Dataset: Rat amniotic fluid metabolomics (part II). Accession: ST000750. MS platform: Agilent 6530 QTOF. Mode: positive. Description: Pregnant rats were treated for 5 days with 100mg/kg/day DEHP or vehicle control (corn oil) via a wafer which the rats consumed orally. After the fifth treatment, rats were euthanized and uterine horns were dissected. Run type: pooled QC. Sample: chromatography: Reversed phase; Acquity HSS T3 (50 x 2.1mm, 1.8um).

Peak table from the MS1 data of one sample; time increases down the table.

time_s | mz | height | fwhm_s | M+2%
1351 | 566.318 | 7.3e3 | 3 | -
1351 | 433.281 | 7.2e3 | 2 | -
1351 | 690.433 | 6.3e3 | 5 | 29
1351 | 534.838 | 6.3e3 | 6 | -
1351 | 477.337 | 6.1e3 | 6 | -
1351 | 435.309 | 5.7e3 | 4 | -
1351 | 576.405 | 5.4e3 | 5 | -
1351 | 493.370 | 5.2e3 | 5 | -
1351 | 567.333 | 4.5e3 | 4 | -
1351 | 457.307 | 4.3e3 | 3 | -
1351 | 290.158 | 4.0e3 | 3 | -
1351 | 293.663 | 2.8e4 | 3 | -
1351 | 461.325 | 2.7e4 | 4 | -
1351 | 462.322 | 9.9e3 | 4 | -
1351 | 378.326 | 6.5e3 | 3 | -
1351 | 223.168 | 5.5e3 | 3 | -
1352 | 557.376 | 1.6e4 | 9 | -
1352 | 305.245 | 1.4e4 | 9 | 21
1352 | 485.335 | 8.9e3 | 3 | -
1352 | 688.421 | 7.4e3 | 3 | -
1352 | 311.256 | 7.3e3 | 3 | -
1352 | 577.394 | 6.8e3 | 9 | -
1352 | 479.340 | 5.7e3 | 7 | -
1352 | 367.208 | 4.3e3 | 5 | -
1352 | 272.659 | 1.1e4 | 3 | -
1352 | 467.371 | 9.7e3 | 3 | -
1352 | 534.373 | 9.2e3 | 5 | -
1353 | 464.316 | 3.0e4 | 3 | -
1353 | 528.345 | 1.9e4 | 5 | -
1353 | 420.775 | 1.8e4 | 3 | -
1353 | 691.317 | 1.4e4 | 3 | -
1353 | 331.226 | 9.1e3 | 3 | -
1353 | 251.634 | 6.5e3 | 4 | -
1353 | 393.299 | 5.0e3 | 3 | -
1353 | 385.274 | 4.9e3 | 4 | -
1353 | 431.268 | 4.8e3 | 3 | -
1353 | 540.857 | 4.0e3 | 4 | -
1353 | 529.341 | 1.5e4 | 7 | -
1353 | 441.301 | 9.7e3 | 5 | -
1353 | 290.650 | 8.5e3 | 4 | -
1353 | 359.256 | 8.2e3 | 4 | -
1353 | 513.829 | 6.9e3 | 5 | -
1353 | 522.837 | 6.9e3 | 4 | -
1353 | 387.765 | 5.8e3 | 3 | -
1353 | 514.843 | 5.6e3 | 5 | -
1353 | 477.809 | 4.5e3 | 2 | -
1353 | 526.842 | 4.3e3 | 5 | -
1353 | 478.324 | 4.3e3 | 2 | -
1354 | 816.541 | 2.7e4 | 3 | -
1354 | 311.155 | 2.6e4 | 4 | 35
1354 | 399.308 | 2.2e4 | 3 | -
1354 | 805.022 | 1.4e4 | 2 | -
1354 | 610.577 | 1.4e4 | 4 | -
1354 | 608.326 | 1.2e4 | 2 | -
1354 | 558.366 | 1.1e4 | 9 | -
1354 | 554.857 | 1.0e4 | 3 | -
1354 | 167.607 | 8.8e3 | 4 | -
1354 | 527.371 | 8.7e3 | 2 | -
1354 | 552.338 | 7.8e3 | 2 | -
1354 | 681.944 | 6.7e3 | 3 | -
1354 | 938.638 | 5.3e3 | 3 | -
1354 | 834.517 | 5.3e3 | 3 | -
1354 | 536.853 | 5.2e3 | 7 | -
1354 | 549.858 | 5.1e3 | 4 | -
1354 | 240.101 | 4.9e3 | 3 | -
1354 | 712.605 | 4.5e3 | 4 | -
1354 | 555.851 | 4.4e3 | 3 | -
1354 | 775.506 | 4.2e3 | 3 | -
1354 | 297.274 | 4.2e3 | 3 | -
1354 | 808.023 | 3.8e3 | 2 | -
1354 | 354.175 | 2.7e4 | 4 | 16
1354 | 536.380 | 1.5e4 | 4 | 31
1354 | 339.187 | 1.4e4 | 4 | -
1354 | 255.232 | 9.4e3 | 3 | -
1354 | 299.198 | 6.9e3 | 2 | -
1354 | 350.177 | 6.9e3 | 4 | -
1354 | 569.380 | 6.6e3 | 2 | -
1354 | 283.659 | 5.3e3 | 2 | -
1354 | 551.363 | 5.1e3 | 5 | -
1355 | 360.710 | 1.4e4 | 4 | -
1355 | 475.341 | 1.4e4 | 7 | -
1355 | 417.298 | 8.6e3 | 7 | -
1355 | 839.567 | 6.2e3 | 4 | -
1355 | 344.697 | 5.4e3 | 3 | -
1355 | 521.366 | 5.0e3 | 5 | -
1355 | 57.071 | 4.5e3 | 5 | -
1355 | 297.175 | 4.0e3 | 4 | -
1355 | 336.254 | 3.9e3 | 5 | -
1355 | 575.410 | 2.7e4 | 3 | 28
1355 | 619.438 | 1.9e4 | 3 | -
1355 | 532.371 | 1.8e4 | 3 | -
1355 | 672.422 | 1.8e4 | 4 | 19
1355 | 636.591 | 1.5e4 | 3 | -
1355 | 400.777 | 1.4e4 | 3 | -
1355 | 435.292 | 1.3e4 | 2 | -
1355 | 535.847 | 1.1e4 | 5 | -
1355 | 494.364 | 1.0e4 | 5 | -
1355 | 522.597 | 8.5e3 | 3 | -
1355 | 800.543 | 6.2e3 | 3 | -
1355 | 449.334 | 4.4e3 | 6 | -
